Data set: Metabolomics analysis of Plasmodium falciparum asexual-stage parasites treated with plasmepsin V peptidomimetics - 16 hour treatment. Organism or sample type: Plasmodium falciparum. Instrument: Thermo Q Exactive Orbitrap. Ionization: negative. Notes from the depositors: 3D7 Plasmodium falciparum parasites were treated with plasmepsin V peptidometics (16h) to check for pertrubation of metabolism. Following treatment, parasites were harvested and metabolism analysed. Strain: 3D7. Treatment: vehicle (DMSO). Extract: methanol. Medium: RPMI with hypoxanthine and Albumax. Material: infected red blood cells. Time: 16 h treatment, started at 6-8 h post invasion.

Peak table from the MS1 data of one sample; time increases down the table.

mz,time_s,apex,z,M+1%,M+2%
702.794,1875,4.7e4,-,-,-
557.842,1878,8.4e4,-,-,-
504.860,1878,5.2e4,-,-,-
648.119,1880,6.8e4,-,-,-
105.936,1880,5.4e4,-,-,-
738.114,1880,5.2e4,-,-,-
717.447,1880,4.8e4,-,-,-
719.766,1881,8.9e4,-,-,-
739.263,1883,7.9e4,2,74,-
895.370,1883,6.9e4,-,-,-
420.876,1883,5.3e4,-,-,-
1037.658,1884,4.7e4,-,-,-
185.112,1884,5.5e4,-,-,-
853.756,1884,5.2e4,-,-,-
122.951,1885,5.0e4,-,-,-
931.191,1886,5.8e4,-,-,-
811.762,1886,5.5e4,-,-,-
516.331,1886,4.5e4,-,-,-
1049.988,1887,5.1e4,-,-,-
961.693,1887,4.7e4,-,-,-
769.772,1889,7.5e4,-,-,-
866.719,1892,1.0e5,-,-,-
966.014,1893,5.7e4,-,-,-
504.860,1893,5.6e4,-,-,-
754.420,1894,5.3e4,-,-,-
739.763,1895,6.0e4,-,-,-
842.763,1896,4.6e4,-,-,-
736.799,1897,9.0e4,-,-,-
772.247,1897,7.6e4,-,-,-
1001.332,1897,7.4e4,-,-,-
1049.986,1897,4.6e4,-,-,-
792.247,1898,9.3e4,-,-,-
862.774,1899,4.9e4,-,-,-
1071.979,1899,4.8e4,-,-,-
873.382,1900,9.3e4,-,-,-
811.761,1901,6.2e4,-,-,-
758.779,1902,1.2e5,-,-,-
100.973,1904,6.9e4,-,-,-
661.452,1905,4.8e4,-,-,-
207.139,1906,5.5e4,-,-,-
702.794,1906,5.0e4,-,-,-
789.786,1907,5.6e4,-,-,-
800.774,1908,7.0e4,-,-,-
325.904,1909,5.8e4,-,-,-
1085.310,1909,5.4e4,-,-,-
485.853,1910,5.5e4,-,-,-
683.775,1910,5.1e4,-,-,-
984.176,1913,5.8e4,-,-,-
100.974,1917,7.2e4,-,-,-
100.999,1918,7.2e4,-,-,-
